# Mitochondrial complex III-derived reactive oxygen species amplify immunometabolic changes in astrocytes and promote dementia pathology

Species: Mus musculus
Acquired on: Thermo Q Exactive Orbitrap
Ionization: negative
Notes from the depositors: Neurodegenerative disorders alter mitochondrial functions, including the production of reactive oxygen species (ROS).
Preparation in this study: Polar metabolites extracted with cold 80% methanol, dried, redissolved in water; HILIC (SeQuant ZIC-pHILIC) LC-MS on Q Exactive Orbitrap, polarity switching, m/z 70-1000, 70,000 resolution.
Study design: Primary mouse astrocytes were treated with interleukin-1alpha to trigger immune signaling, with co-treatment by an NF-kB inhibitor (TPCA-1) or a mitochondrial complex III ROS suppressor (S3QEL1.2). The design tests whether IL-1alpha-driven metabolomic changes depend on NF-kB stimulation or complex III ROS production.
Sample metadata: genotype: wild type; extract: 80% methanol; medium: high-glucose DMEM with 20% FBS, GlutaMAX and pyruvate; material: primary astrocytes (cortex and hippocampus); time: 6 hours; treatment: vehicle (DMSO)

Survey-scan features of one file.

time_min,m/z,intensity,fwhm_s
11.35,344.032,7.4e4,14
11.35,377.001,6.6e4,15
11.35,405.055,5.5e4,7
11.35,410.049,4.2e4,8
11.35,166.051,4.1e4,73
11.37,403.059,3.2e5,15
11.37,145.050,2.6e5,97
11.37,611.198,1.6e5,9
11.37,554.176,1.4e5,9
11.37,431.091,1.2e5,18
11.37,156.001,1.1e5,77
11.37,335.074,7.9e4,11
11.37,305.937,6.8e4,6
11.37,334.071,5.9e4,12
11.37,153.019,5.5e4,78
11.37,125.044,5.2e4,12
11.37,658.165,5.2e4,11
11.37,295.093,5.2e4,11
11.37,128.018,4.4e4,23
11.37,366.042,3.7e4,9
11.39,475.097,2.9e5,14
11.39,146.025,1.5e5,5
11.39,153.030,1.2e5,104
11.39,430.159,9.3e4,11
11.39,576.159,8.0e4,9
11.39,260.088,6.2e4,9
11.39,487.180,6.0e4,11
11.39,477.095,4.8e4,9
11.39,230.013,3.8e4,6
11.39,737.242,3.6e4,8
11.41,156.912,2.5e5,9
11.41,382.550,2.2e5,13
11.41,158.910,1.5e5,8
11.41,202.072,1.4e5,14
11.41,123.056,1.3e5,96
11.41,185.056,1.2e5,15
11.41,283.264,1.1e5,81
11.41,497.079,1.0e5,13
11.41,206.001,1.0e5,17
11.41,327.076,1.0e5,12
11.41,185.093,7.7e4,7
11.41,633.179,5.9e4,8
11.41,344.076,5.7e4,8
11.41,322.071,5.6e4,11
11.43,488.161,1.6e5,12
11.43,211.001,1.2e5,13
11.43,305.099,9.5e4,11
11.43,498.133,8.1e4,7
11.43,495.193,7.3e4,7
11.43,173.056,6.2e4,15
11.43,263.088,5.6e4,9
11.43,141.067,5.1e4,13
11.43,169.025,4.3e4,60
11.45,122.025,4.4e5,9
11.45,228.036,3.9e5,17
11.45,329.111,3.5e5,14
11.45,146.093,3.2e5,7
11.45,146.000,2.6e5,9
11.45,269.075,1.8e5,12
11.45,416.128,1.3e5,8
11.45,128.030,1.0e5,8
11.45,476.100,9.1e4,12
11.45,497.094,8.1e4,12
11.45,126.056,6.4e4,60
11.45,248.090,6.0e4,11
11.45,156.005,5.9e4,72
11.45,591.181,5.8e4,8
11.45,291.027,5.6e4,24
11.45,426.035,4.9e4,17
11.45,473.136,4.9e4,8
11.45,136.051,4.8e4,8
11.45,155.010,4.6e4,53
11.45,128.072,4.3e4,22
11.45,180.030,4.1e4,18
11.45,153.067,3.9e4,23
11.47,593.143,4.8e5,13
11.47,293.099,2.0e5,11
11.47,228.049,1.9e5,15
11.47,157.123,1.8e5,103
11.47,244.022,1.6e5,13
11.47,416.116,1.2e5,9
11.47,475.112,9.1e4,12
11.47,203.992,9.1e4,15
11.47,427.156,8.7e4,11
11.47,534.160,8.0e4,9
11.47,230.034,7.2e4,14
11.47,127.040,7.0e4,82
11.47,168.013,6.0e4,12
11.47,233.154,6.0e4,31
11.47,438.096,5.8e4,7
11.47,345.070,5.6e4,9
11.47,413.080,4.9e4,6
11.47,383.051,4.4e4,12
11.47,484.089,4.0e4,9
11.47,134.025,3.9e4,26
11.49,229.083,3.4e5,14
11.49,280.103,3.2e5,14
11.49,201.981,2.8e5,14
11.49,164.071,1.3e5,108
11.49,331.055,1.2e5,12
11.49,441.099,1.1e5,7
11.49,227.960,1.1e5,13
11.49,246.971,9.9e4,13
11.49,450.172,7.7e4,11
11.49,184.971,7.3e4,11
11.49,343.090,6.7e4,9
11.49,137.940,5.5e4,23
11.49,217.071,5.5e4,21
11.49,205.989,4.6e4,11
11.49,438.110,4.5e4,8
11.49,243.976,4.4e4,8
11.49,327.997,4.4e4,11
11.51,337.050,2.7e5,15
11.51,337.062,2.4e5,14
11.51,193.035,1.9e5,21
11.51,152.002,1.8e5,11
11.51,95.025,1.2e5,103
11.51,469.125,1.1e5,9
11.51,363.097,1.0e5,12
11.51,484.103,7.6e4,11
11.51,156.998,7.5e4,68
11.51,317.057,6.8e4,8
11.51,359.044,5.6e4,8
11.51,135.031,4.6e4,17
11.53,146.055,2.3e5,12
11.53,146.091,2.2e5,8
11.53,166.993,2.1e5,90
11.53,160.054,2.1e5,7
11.53,455.095,1.9e5,11
11.53,455.082,1.1e5,9
11.53,250.019,1.1e5,13
11.53,160.052,8.3e4,12
11.53,595.108,8.0e4,6
11.53,344.018,7.5e4,10
11.53,196.028,7.4e4,12
11.53,397.988,5.5e4,9
11.53,268.049,5.4e4,12
11.53,416.140,5.3e4,8
11.53,180.066,5.0e4,41
11.53,140.994,4.9e4,50
11.53,71.517,4.5e4,10
11.53,161.035,4.4e4,27
11.53,253.093,4.2e4,19
11.55,329.084,4.4e5,10
11.55,122.025,4.4e5,19
11.55,204.004,2.8e5,18
11.55,320.011,2.5e5,15
11.55,259.986,2.2e5,12
11.55,351.065,1.8e5,11
11.55,364.037,1.1e5,12
11.55,322.114,1.1e5,8
11.55,170.997,9.7e4,50
11.55,468.010,8.6e4,12
11.55,252.000,8.5e4,14
11.55,171.139,7.0e4,79
11.55,173.045,7.0e4,51
11.55,102.028,6.2e4,51
11.55,202.018,6.1e4,10
11.55,455.114,5.3e4,10
11.55,615.124,5.3e4,12
11.55,321.087,5.0e4,25
11.55,157.014,4.9e4,6
11.55,469.110,4.5e4,6
11.55,573.127,3.8e4,7
11.55,520.100,3.8e4,7
11.55,79.956,3.7e4,6
11.57,329.096,4.5e5,8
11.57,220.028,1.8e5,12
11.57,258.038,1.7e5,10
11.57,351.078,1.6e5,8
11.57,257.078,1.6e5,10
11.57,275.088,7.9e4,8
11.57,152.035,7.6e4,83
11.57,469.097,5.4e4,6
11.57,139.999,4.6e4,34
11.57,142.026,4.4e4,27
11.57,283.105,4.1e4,12
11.57,110.036,4.0e4,47
11.57,121.041,4.0e4,27
11.59,95.976,3.9e5,31
11.59,132.024,3.0e5,8
11.59,343.099,1.3e5,8
11.59,343.112,1.1e5,7
11.59,161.058,9.5e4,11
11.59,215.997,9.1e4,8
11.59,302.099,8.8e4,10
11.59,343.127,7.7e4,14
11.59,189.077,6.8e4,13
11.59,100.040,6.8e4,56
11.59,165.030,3.7e4,8
11.61,182.043,2.8e5,11
11.61,272.054,2.2e5,11
11.61,197.986,1.3e5,11
11.61,155.046,1.1e5,97
11.61,280.020,1.1e5,10
11.61,294.083,9.1e4,10
11.61,365.081,9.0e4,8
11.61,441.079,8.9e4,11
11.61,365.093,8.4e4,6
11.61,547.120,6.3e4,8
